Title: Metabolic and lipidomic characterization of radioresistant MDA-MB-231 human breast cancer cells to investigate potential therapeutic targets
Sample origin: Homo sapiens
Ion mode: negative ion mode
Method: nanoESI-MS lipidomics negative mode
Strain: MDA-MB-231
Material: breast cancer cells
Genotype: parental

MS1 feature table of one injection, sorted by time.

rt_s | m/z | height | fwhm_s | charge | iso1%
30 | 1036.0 | 2.3e3 | 1 | - | -
30 | 861.5 | 3.9e3 | 3 | - | -
30 | 589.3 | 3.2e3 | 1 | - | -
30 | 1038.7 | 3.1e3 | 1 | - | -
30 | 833.4 | 3.0e3 | 9 | - | -
30 | 633.1 | 2.9e3 | 6 | - | -
30 | 507.3 | 2.5e3 | 4 | - | -
30 | 804.7 | 2.5e3 | 3 | - | -
30 | 830.4 | 2.2e3 | 6 | - | -
30 | 857.6 | 2.2e3 | 5 | - | -
30 | 575.5 | 2.2e3 | 5 | - | -
30 | 1085.1 | 2.1e3 | 3 | - | -
30 | 819.5 | 3.5e3 | 11 | - | -
30 | 510.3 | 3.1e3 | 1 | - | -
30 | 540.1 | 3.1e3 | 8 | - | -
30 | 599.4 | 2.7e3 | 6 | - | -
30 | 773.5 | 2.3e3 | 3 | - | -
30 | 860.6 | 2.3e3 | 3 | - | -
30 | 1012.6 | 2.3e3 | 3 | - | -
30 | 630.3 | 2.2e3 | 2 | - | -
30 | 751.5 | 2.0e3 | 3 | - | -
30 | 538.4 | 4.3e3 | 5 | - | -
30 | 809.0 | 3.9e3 | 4 | - | -
30 | 883.6 | 3.1e3 | 8 | - | -
30 | 509.9 | 2.8e3 | 2 | - | -
30 | 819.7 | 2.5e3 | 1 | - | -
30 | 1086.7 | 2.2e3 | 5 | - | -
30 | 885.0 | 2.1e3 | 1 | - | -
30 | 540.4 | 3.1e3 | 4 | - | -
30 | 746.7 | 2.6e3 | 4 | - | -
30 | 548.3 | 2.3e3 | 2 | - | -
30 | 1070.2 | 2.1e3 | 1 | 1 | 65
30 | 842.3 | 2.1e3 | 6 | 1 | 65
30 | 1039.2 | 2.1e3 | 4 | - | -
30 | 553.2 | 2.1e3 | 6 | - | -
30 | 551.0 | 4.1e3 | 9 | - | -
30 | 591.2 | 3.6e3 | 9 | - | -
30 | 889.6 | 3.1e3 | 13 | - | -
30 | 716.6 | 2.8e3 | 3 | 1 | 45
30 | 630.0 | 2.6e3 | 9 | - | -
30 | 832.3 | 2.5e3 | 6 | - | -
30 | 512.3 | 2.3e3 | 3 | - | -
30 | 886.2 | 3.0e3 | 1 | - | -
30 | 1068.4 | 2.9e3 | 4 | - | -
30 | 570.2 | 2.7e3 | 6 | 1 | 43
30 | 1014.4 | 2.7e3 | 9 | - | -
30 | 599.5 | 2.6e3 | 4 | - | -
30 | 745.6 | 2.3e3 | 12 | - | -
30 | 483.3 | 2.2e3 | 6 | - | -
30 | 764.4 | 2.2e3 | 6 | 1 | 63
30 | 872.5 | 2.2e3 | 6 | 1 | 82
31 | 534.4 | 3.8e3 | 2 | - | -
31 | 805.6 | 2.8e3 | 3 | - | -
31 | 632.9 | 2.7e3 | 7 | - | -
31 | 722.5 | 2.6e3 | 4 | - | -
31 | 639.5 | 2.4e3 | 2 | - | -
31 | 601.0 | 2.1e3 | 6 | - | -
31 | 1086.4 | 2.0e3 | 13 | 1 | 102
31 | 615.8 | 4.9e3 | 1 | - | -
31 | 576.2 | 4.8e3 | 7 | - | -
31 | 616.3 | 4.7e3 | 2 | - | -
31 | 552.2 | 3.8e3 | 6 | 1 | 53
31 | 557.3 | 3.7e3 | 4 | - | -
31 | 1040.6 | 3.4e3 | 10 | - | -
31 | 632.6 | 3.3e3 | 14 | - | -
31 | 510.1 | 3.1e3 | 13 | - | -
31 | 886.8 | 4.7e3 | 2 | - | -
31 | 592.4 | 4.3e3 | 1 | - | -
31 | 590.2 | 4.2e3 | 5 | - | -
31 | 596.8 | 3.6e3 | 8 | - | -
31 | 778.6 | 2.4e3 | 3 | - | -
31 | 1062.6 | 2.4e3 | 6 | - | -
31 | 1083.9 | 2.2e3 | 1 | - | -
31 | 1041.9 | 2.1e3 | 6 | - | -
31 | 539.0 | 5.3e3 | 2 | - | -
31 | 560.2 | 4.8e3 | 7 | - | -
31 | 1060.7 | 2.7e3 | 1 | - | -
31 | 533.2 | 2.5e3 | 4 | - | -
31 | 865.7 | 2.3e3 | 2 | - | -
31 | 619.0 | 2.2e3 | 8 | - | -
31 | 582.3 | 5.2e3 | 12 | - | -
31 | 748.6 | 4.9e3 | 7 | - | -
31 | 1067.6 | 3.9e3 | 5 | - | -
31 | 834.5 | 3.6e3 | 7 | - | -
31 | 614.1 | 3.6e3 | 12 | - | -
31 | 591.1 | 3.5e3 | 13 | - | -
31 | 650.2 | 2.2e3 | 1 | - | -
31 | 812.8 | 2.2e3 | 2 | - | -
31 | 775.8 | 2.0e3 | 2 | - | -
31 | 580.9 | 3.0e3 | 2 | - | -
31 | 859.6 | 2.2e3 | 7 | - | -
31 | 1034.4 | 2.1e3 | 1 | - | -
31 | 779.5 | 2.0e3 | 2 | - | -
31 | 821.5 | 2.0e3 | 4 | - | -
31 | 1085.6 | 2.0e3 | 4 | - | -
31 | 789.3 | 4.8e3 | 6 | - | -
31 | 588.1 | 4.5e3 | 4 | - | -
31 | 806.7 | 3.9e3 | 10 | - | -
31 | 598.1 | 3.8e3 | 2 | - | -
31 | 600.2 | 3.4e3 | 11 | - | -
